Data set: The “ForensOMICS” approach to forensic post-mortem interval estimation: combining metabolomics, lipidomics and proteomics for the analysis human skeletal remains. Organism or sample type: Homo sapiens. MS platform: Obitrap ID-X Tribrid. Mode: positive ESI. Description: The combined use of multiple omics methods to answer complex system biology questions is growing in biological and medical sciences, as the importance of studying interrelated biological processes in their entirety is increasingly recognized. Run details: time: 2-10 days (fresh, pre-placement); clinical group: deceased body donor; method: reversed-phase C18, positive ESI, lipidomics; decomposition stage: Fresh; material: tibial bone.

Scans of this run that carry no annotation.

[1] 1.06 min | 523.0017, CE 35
{"masses": [89.0597,154.8531,278.8846,337.3167,344.0241],
 "heights": [100,51,39,39,38]}

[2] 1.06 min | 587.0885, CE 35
{"masses": [89.0597,133.0863,137.1410,162.1343,183.1525,224.9877,306.7809,387.7158,439.3543,465.5262,579.0698],
 "heights": [100,77,38,44,39,36,36,36,40,38,42]}

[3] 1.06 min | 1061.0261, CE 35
{"masses": [139.0613,236.8972,237.0367,424.8076,471.0576,689.7379,887.1509,955.7988],
 "heights": [68,90,81,96,100,94,98,92]}

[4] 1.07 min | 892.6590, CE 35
{"masses": [105.0702,105.0739,133.0861,239.0210,286.2141,353.3262,507.1743,671.4764,821.9328,892.6459],
 "heights": [58,59,100,85,83,77,88,80,90,91]}

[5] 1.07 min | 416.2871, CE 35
{"masses": [89.0598,129.1440,133.0862,289.7770,371.2296,399.0986],
 "heights": [97,81,89,92,100,96]}

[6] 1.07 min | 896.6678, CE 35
{"masses": [108.8986,130.1744,132.1270,132.9519,212.1828,308.3152,402.2419,495.1752,539.1400,540.6026,566.3565,574.2300,653.3628,658.2870,734.2092,757.7261],
 "heights": [48,54,54,51,72,83,66,100,83,85,81,77,79,72,84,75]}

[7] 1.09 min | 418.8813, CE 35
{"masses": [66.8957,71.0855,149.0233,160.8700,168.0037,282.9051,350.8940,363.0454,384.8909,417.2003],
 "heights": [17,61,100,20,22,23,37,21,19,22]}

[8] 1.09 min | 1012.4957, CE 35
{"masses": [148.1096,183.9451,196.2498,227.7635,242.2479,252.7329,410.9751,421.7370,456.0587,507.3655,822.6202],
 "heights": [59,73,73,92,80,74,83,85,78,84,100]}

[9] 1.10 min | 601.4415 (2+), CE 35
{"masses": [119.5208,121.4954,125.4771,133.0859,154.3069,171.4523,173.4559,173.4655,177.1126,189.0258,221.1388,224.8036,247.7400,354.1590,370.0566,383.4000,423.4436,1106.2126],
 "heights": [13,14,14,64,15,15,100,79,21,13,27,16,16,18,18,18,17,21]}

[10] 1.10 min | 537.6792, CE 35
{"masses": [89.0597,133.0862,139.8364,149.9102,162.0474,206.1210,305.3210,462.7840,511.7242],
 "heights": [100,59,39,37,35,40,38,44,39]}

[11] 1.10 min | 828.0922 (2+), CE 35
{"masses": [143.4419,147.3027,147.3393,147.3483,147.3587,147.3681,147.3776,147.3870,151.2514,152.7199,162.3302,173.4613,211.2303,337.4529,340.9883,505.1893,1610.1071],
 "heights": [10,11,19,21,44,19,16,11,9,9,10,100,12,14,12,14,15]}

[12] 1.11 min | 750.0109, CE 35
{"masses": [87.9004,89.0598,89.9407,97.0663,104.0856,133.0746,133.0860,143.1895,144.9446,148.1812,201.8098,209.9084,216.8511,223.8156,226.7875],
 "heights": [57,80,45,65,57,64,100,76,81,72,76,73,80,90,95]}

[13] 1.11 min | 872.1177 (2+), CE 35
{"masses": [146.8121,153.9379,173.4577,173.4671,209.3365,246.0504,385.6345,453.0002,592.4083,602.5337,631.4448,655.7659,816.3677,1290.8737,1526.4042],
 "heights": [6,8,100,21,9,10,9,9,11,10,9,9,11,11,13]}

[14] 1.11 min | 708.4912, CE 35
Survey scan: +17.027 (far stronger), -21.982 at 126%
{"masses": [85.9262,89.0603,103.0787,133.0867,177.1576,226.0303,227.2024,277.2186,418.7713,439.2081,446.5062,495.2714,508.5436,516.6277,551.3334,607.3963,620.5600,663.4601],
 "heights": [19,37,18,28,19,23,26,27,18,73,21,100,19,23,62,77,19,80]}

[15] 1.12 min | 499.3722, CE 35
{"masses": [85.9809,86.9474,89.0597,90.0632,133.0861,164.9211,196.1374,289.1364,294.8800,299.3164,389.0268],
 "heights": [39,43,100,48,88,82,45,54,94,42,48]}

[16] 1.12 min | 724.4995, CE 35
{"masses": [89.0602,133.0865,192.9476,280.2523,296.7788,452.2754,642.7305],
 "heights": [100,67,56,51,54,59,58]}

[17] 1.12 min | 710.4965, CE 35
{"masses": [87.0448,89.0605,101.9233,133.0866,174.9442,229.1121,250.7913,308.2168,421.2064,495.2321,528.6956,693.4763],
 "heights": [51,100,30,49,30,35,40,33,39,34,34,33]}

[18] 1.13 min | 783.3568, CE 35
{"masses": [89.0599,90.9371,146.8584,242.7410,338.2870,345.7435,356.2573,590.4653,651.7225],
 "heights": [59,35,69,70,75,81,72,92,100]}

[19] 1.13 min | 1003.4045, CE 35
{"masses": [99.0559,112.9213,128.1336,130.9836,187.2214,236.0419,516.8014,663.2492,719.8622],
 "heights": [49,70,80,76,88,84,91,100,93]}

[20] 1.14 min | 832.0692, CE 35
{"masses": [89.0596,108.0011,122.0523,125.0891,133.0860,134.0367,183.9583,322.8659,427.2479,565.4247,576.4197],
 "heights": [63,52,69,62,89,79,77,94,90,99,100]}

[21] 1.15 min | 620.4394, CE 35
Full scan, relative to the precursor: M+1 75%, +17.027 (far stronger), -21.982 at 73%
{"masses": [84.9686,85.0243,89.0598,113.0193,133.0863,133.1454,134.0037,217.8224,233.1904,233.2027,273.9965,277.2169,289.6921,350.2514,603.4102,613.1907,620.4426],
 "heights": [11,11,34,11,38,13,13,11,15,11,11,31,10,12,38,11,100]}

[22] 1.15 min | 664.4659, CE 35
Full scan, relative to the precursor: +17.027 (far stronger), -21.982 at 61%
{"masses": [82.0352,87.0442,89.0598,133.0861,144.9690,176.0985,227.2010,233.1904,277.2164,354.9645,384.1463,440.2075,495.2684,496.2712,552.3322,608.3970,647.4377,664.4678],
 "heights": [11,11,33,24,13,11,11,25,23,11,20,15,11,17,14,21,18,100]}

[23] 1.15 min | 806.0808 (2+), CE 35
{"masses": [152.6744,173.4626,184.8817,285.5982,313.4383,1083.2251,1312.2264],
 "heights": [6,100,6,8,7,10,9]}

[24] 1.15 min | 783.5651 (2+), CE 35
{"masses": [133.0858,147.3345,147.3453,147.3542,147.3651,147.3754,147.3842,173.4556,173.4647,180.5509,192.3747,197.4204,246.4840,253.4198,253.4633,471.2224,1477.0432,1522.0563],
 "heights": [23,25,34,72,65,36,30,61,100,20,22,21,23,22,20,22,27,44]}

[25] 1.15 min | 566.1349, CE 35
{"masses": [89.0599,145.0274,168.8855,218.8245,288.2375,292.7501,334.3988,421.3088,523.0289],
 "heights": [93,83,91,84,97,94,100,80,96]}

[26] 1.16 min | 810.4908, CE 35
{"masses": [97.8752,113.0075,191.9768,248.9612,252.1453,256.8842,314.3763,382.4584,408.2034,429.0415,444.4829,489.7520,589.0000],
 "heights": [46,54,74,81,80,71,81,81,93,78,100,92,91]}

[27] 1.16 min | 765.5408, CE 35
{"masses": [89.0764,89.8603,113.0265,115.9976,137.9133,256.1364,272.7393,275.7524,341.6620,371.9578,387.4627,471.4455,503.9648,716.6266],
 "heights": [39,42,64,52,62,82,82,89,86,100,86,92,83,85]}

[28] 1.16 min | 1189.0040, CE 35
{"masses": [215.1811,232.1910,255.1205,264.9299,278.7647,301.9430,331.7426,464.4002,506.6103,633.1520,1004.1246],
 "heights": [68,76,63,89,74,85,85,87,75,100,90]}

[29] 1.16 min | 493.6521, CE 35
{"masses": [86.8476,89.0598,93.2061,145.5558,147.3409,147.3508,147.3602,147.3712,147.3799,173.4632,288.9229,366.8658],
 "heights": [16,41,15,13,20,31,50,21,23,100,15,17]}

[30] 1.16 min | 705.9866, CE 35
{"masses": [89.0603,135.9557,168.0801,287.8062,414.0968,471.9377],
 "heights": [100,55,48,46,46,46]}

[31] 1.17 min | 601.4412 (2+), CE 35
{"masses": [133.0860,134.0896,156.7875,165.3884,168.7368,173.4547,173.4640,230.6363,301.7447,324.3253,371.8814,417.2621,585.4506,603.4097,693.0432,798.1744,1035.8469,1065.6843],
 "heights": [58,12,12,12,12,47,100,14,14,15,14,17,20,17,14,16,15,16]}

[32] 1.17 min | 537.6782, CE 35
{"masses": [89.0598,132.9920,133.0865,151.0890,179.1822,244.2364,497.2617],
 "heights": [100,36,65,34,38,37,37]}

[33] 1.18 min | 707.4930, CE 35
{"masses": [89.0602,127.1584,133.0867,227.2024,303.2834,346.2608,383.1440,400.8973,402.2955,439.2075,472.7545,495.2708,551.3341,552.0142,607.3968,643.5876,663.4596,683.1666],
 "heights": [25,16,17,30,15,15,36,15,15,40,17,100,38,15,55,15,93,14]}

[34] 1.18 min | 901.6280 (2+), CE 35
{"masses": [173.4566,173.4660,226.9681,238.4556,275.5645,276.5200,283.5369,362.3941,406.3875,416.5167,460.6400,483.8250,527.3873,547.7634,603.5330,1197.7119,1233.7729,1303.1068],
 "heights": [100,47,12,12,13,13,12,15,13,13,15,13,14,13,29,14,14,15]}

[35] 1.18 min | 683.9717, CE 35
{"masses": [89.0597,114.8559,127.9740,133.0862,312.2170,333.1544,344.7648,440.1691,451.4866,487.7385],
 "heights": [100,55,54,69,58,59,54,65,57,60]}

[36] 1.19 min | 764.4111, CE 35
{"masses": [125.1336,206.1104,217.8358,311.3733,319.3167,384.9635,465.2233,617.0054],
 "heights": [74,88,99,92,85,99,99,100]}

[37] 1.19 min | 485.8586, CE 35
{"masses": [89.0597,133.0863,177.1599,196.7743,258.7598,377.8150],
 "heights": [100,95,48,50,46,49]}

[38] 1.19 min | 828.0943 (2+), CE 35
{"masses": [147.3363,147.3465,147.3556,147.3658,147.3757,147.3855,171.2246,173.4621,173.9767,201.0128,242.9065,253.7431,378.4634,418.8633,1610.1068],
 "heights": [13,14,43,24,15,14,14,100,11,12,16,15,13,14,20]}

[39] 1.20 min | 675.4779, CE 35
{"masses": [89.0598,133.0860,136.1465,223.9019],
 "heights": [94,100,76,72]}

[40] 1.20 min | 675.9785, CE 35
{"masses": [89.0597,98.1274,101.1076,133.0862,315.9049,328.2125],
 "heights": [100,39,45,87,44,45]}

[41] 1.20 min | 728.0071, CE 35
{"masses": [89.0602,114.0920,177.1142,260.9967,263.9901,444.1575,537.2967],
 "heights": [100,72,49,51,48,55,53]}

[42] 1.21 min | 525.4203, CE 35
{"masses": [89.0596,93.0455,133.0859,306.8528,463.5539,525.4171],
 "heights": [100,32,65,47,37,44]}

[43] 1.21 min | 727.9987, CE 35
{"masses": [85.0390,87.0445,89.0602,145.1849,172.9599,178.8532,224.1248,450.1147,450.4290,547.3444,567.3684,663.8811],
 "heights": [50,48,100,56,53,49,55,52,50,51,63,77]}

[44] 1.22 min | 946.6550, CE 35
{"masses": [99.9364,107.8580,108.1262,109.9522,127.9666,180.2249,353.8347,823.2491],
 "heights": [56,44,53,54,61,83,100,95]}

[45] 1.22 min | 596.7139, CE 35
{"masses": [89.0597,133.0862,221.1388,491.8905],
 "heights": [100,58,39,46]}

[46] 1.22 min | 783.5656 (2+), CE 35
{"masses": [173.4562,173.4657,185.9147,190.5958,193.8394,197.8730,211.3882,273.3970,275.6626,321.6107,337.1996,340.4410,379.6039,818.8938,1130.7017],
 "heights": [100,62,11,13,12,12,12,13,12,14,13,13,12,24,15]}

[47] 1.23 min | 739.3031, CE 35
{"masses": [89.0597,110.9462,133.0862,136.0142,153.9646,188.0421,206.8450,238.0608,287.0005,365.1709,422.0490,618.5543],
 "heights": [78,53,100,54,61,69,67,66,79,91,77,81]}

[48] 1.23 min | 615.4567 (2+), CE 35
{"masses": [114.2578,122.3813,133.0862,145.4323,156.0300,172.2587,173.4603,180.2881,192.2329,235.1590,243.6471,245.7071,617.1343,617.4174,625.7521,742.9747,983.1134,1034.5613],
 "heights": [5,4,13,6,6,5,100,5,6,6,7,9,8,8,7,7,9,8]}

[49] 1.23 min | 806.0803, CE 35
{"masses": [89.0597,93.9473,106.0460,113.1441,133.0861,151.9094,185.0769,250.9159,290.9397,411.0495,467.8469,473.7266,476.0755,604.1121],
 "heights": [89,26,31,36,100,41,48,48,47,45,53,61,52,59]}

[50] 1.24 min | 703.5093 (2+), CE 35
{"masses": [128.3120,133.0859,161.4541,168.0496,169.1952,173.4575,173.4669,177.1123,199.1227,206.0937,225.6667,299.3472,403.8542,470.6111,684.7971,700.4806,705.5044,759.0178],
 "heights": [9,13,9,9,9,100,29,9,10,9,9,9,9,10,10,9,11,10]}

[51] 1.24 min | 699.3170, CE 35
{"masses": [137.1589,170.0972,373.7369,610.2076],
 "heights": [88,80,85,100]}

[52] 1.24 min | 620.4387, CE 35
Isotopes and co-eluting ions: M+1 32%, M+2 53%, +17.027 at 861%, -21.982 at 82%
{"masses": [89.0598,133.0861,164.9201,172.0827,177.1117,183.8850,185.2162,233.1901,277.2178,373.8509,485.9631,491.2875,512.4931,603.4124,620.4433],
 "heights": [32,19,9,8,10,10,9,17,17,10,9,14,10,26,100]}

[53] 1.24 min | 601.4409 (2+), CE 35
{"masses": [119.5413,131.8115,133.0860,157.6251,162.0350,168.8086,173.3515,173.4565,173.4658,177.1121,197.7222,199.3692,210.5087,221.1387,248.9310,415.7927,417.2596,688.9885],
 "heights": [10,10,55,11,11,12,11,100,52,21,11,13,13,23,13,13,20,15]}

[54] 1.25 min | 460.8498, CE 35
{"masses": [87.0443,89.0599,133.0866,138.1257,236.9669,261.2893,279.8047,288.0211,310.0943],
 "heights": [78,100,80,63,74,68,72,65,75]}

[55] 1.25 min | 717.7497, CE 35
{"masses": [89.0600,133.0868,177.1132,253.2057,270.9879,300.1075,383.2086,440.7889,504.3177,711.0176],
 "heights": [100,86,79,65,60,61,63,61,58,58]}

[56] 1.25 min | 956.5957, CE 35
{"masses": [118.0509,118.9240,120.0808,137.9088,147.1113,207.2307,208.0913,209.9915,227.7585,275.1721,377.3986,393.1869,543.3093,674.1683,690.0179,715.6194,729.6733],
 "heights": [44,41,49,50,49,70,63,63,68,74,61,63,92,100,64,71,87]}

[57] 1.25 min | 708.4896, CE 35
{"masses": [89.0604,133.0868,165.0925,166.7995,169.8355,227.2025,277.2182,323.1092,323.1310,439.2082,495.2720,551.3323,578.9296,607.3965,663.4608,708.5001],
 "heights": [38,30,13,12,13,34,14,12,14,44,74,22,14,44,100,79]}

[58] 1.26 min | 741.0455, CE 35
{"masses": [89.0596,89.9223,133.0860,138.8568,161.1372,170.8835,204.1745,208.1164,249.0707,300.1529,593.7643],
 "heights": [84,56,87,69,100,83,84,92,90,90,98]}

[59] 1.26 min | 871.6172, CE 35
{"masses": [94.0961,97.0084,169.9668,335.0858,343.0449,469.3381,540.3223,614.3168],
 "heights": [41,40,88,74,91,100,91,91]}

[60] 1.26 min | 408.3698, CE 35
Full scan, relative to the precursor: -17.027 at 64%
{"masses": [80.9477,89.0599,151.8210,167.1131,195.1229,207.2064,242.1935,294.3038,297.2475],
 "heights": [56,63,39,37,100,39,34,44,42]}

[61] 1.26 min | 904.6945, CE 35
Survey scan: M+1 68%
{"masses": [94.0949,100.9216,111.9821,133.0859,142.8808,146.8826,169.2010,173.0898,201.1997,288.0744,482.0924,496.6523,681.8707,860.0192],
 "heights": [48,47,55,93,72,61,84,76,84,84,88,100,100,99]}

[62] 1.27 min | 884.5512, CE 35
{"masses": [132.8736,142.1185,143.9052,157.8551,168.1152,202.9273,359.6664,378.8383,549.0792,665.3342,708.5169],
 "heights": [62,65,66,72,78,86,93,85,91,92,100]}

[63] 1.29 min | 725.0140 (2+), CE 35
{"masses": [133.0861,143.3898,158.9734,168.7014,173.4618,176.1322,177.1122,199.1255,207.8885,221.1393,255.1464,280.8545,612.1647,645.7831,652.2896,718.5439,872.5446,944.2452],
 "heights": [56,7,7,7,100,7,34,9,7,13,8,7,8,8,10,8,10,9]}

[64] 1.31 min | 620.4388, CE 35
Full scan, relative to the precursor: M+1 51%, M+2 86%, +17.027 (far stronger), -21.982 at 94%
{"masses": [87.0441,89.0597,89.8935,133.0860,177.1125,233.1907,244.8302,277.2172,299.9959,346.6806,353.6644,443.5040,447.9547,603.4111,620.4427],
 "heights": [10,33,9,28,16,17,11,10,9,9,9,9,9,27,100]}

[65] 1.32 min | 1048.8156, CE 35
{"masses": [173.4595,177.1125,210.8718,248.1170,547.0092,584.5081,656.8207,827.6443,923.0355,1045.6406,1045.8074],
 "heights": [100,20,8,8,7,9,8,8,9,12,10]}

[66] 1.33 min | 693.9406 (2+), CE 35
{"masses": [133.0860,150.3153,159.5195,173.4609,177.1123,181.7732,221.1386,229.6524,259.4967,259.9517,272.1945,283.8612,304.6810,457.8123,499.0208,626.1448,780.1919,1250.7240],
 "heights": [26,7,6,100,16,7,8,8,8,8,8,8,7,10,9,9,9,10]}

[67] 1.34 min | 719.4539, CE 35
{"masses": [82.0297,87.0448,89.0604,90.0637,104.9608,124.0810,133.0871,146.0946,163.0456,177.1057,177.1137,184.8122,198.1421,265.1658,387.4503,480.6779,551.1702],
 "heights": [11,43,100,16,11,17,84,15,11,12,46,13,12,13,12,16,13]}

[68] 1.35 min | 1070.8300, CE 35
{"masses": [173.1359,173.4597,177.1121,261.8115,264.2686,282.7805,341.7068,343.6982,406.3081,414.7892,437.8542,458.2315,689.2870,691.7839,797.3276,1059.1549],
 "heights": [4,100,8,5,5,6,5,7,6,6,6,5,6,6,5,8]}

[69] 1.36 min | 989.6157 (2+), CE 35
{"masses": [161.7456,169.9317,173.4577,173.4670,184.3824,186.2999,212.7429,286.2243,380.0403,475.8125,539.8160,604.0644,629.8163,693.4955,1148.6713,1630.3820,1643.5295],
 "heights": [7,7,100,22,8,8,8,8,10,9,10,10,9,9,9,10,9]}

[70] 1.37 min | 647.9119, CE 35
{"masses": [89.0596,133.0859,134.1596,177.1124],
 "heights": [100,51,36,70]}

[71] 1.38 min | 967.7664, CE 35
{"masses": [122.8485,125.1218,133.0862,139.9711,147.8284,177.1124,195.0934,260.8778,273.8824,429.9443,482.2536],
 "heights": [27,34,85,31,38,100,35,37,40,37,50]}

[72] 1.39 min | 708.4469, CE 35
{"masses": [87.0447,89.0604,114.0923,133.0871,176.8204,177.1132,186.1546,227.2016,339.2981,383.1440,398.2761,439.2083,495.2378,495.2726,551.3348,607.3971,622.2316,663.4616],
 "heights": [41,91,21,84,21,41,19,34,19,36,19,62,20,81,60,64,18,100]}

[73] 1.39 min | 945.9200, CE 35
{"masses": [102.0676,113.0183,131.1639,133.0861,177.1123,221.1388,785.2702,785.5433],
 "heights": [28,17,19,100,56,43,30,30]}

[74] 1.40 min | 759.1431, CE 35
{"masses": [87.0441,89.0598,101.8870,107.9157,123.1020,130.0037,133.0859,405.8625,514.8889,588.7843,620.4579],
 "heights": [41,100,35,33,40,40,81,64,60,62,60]}
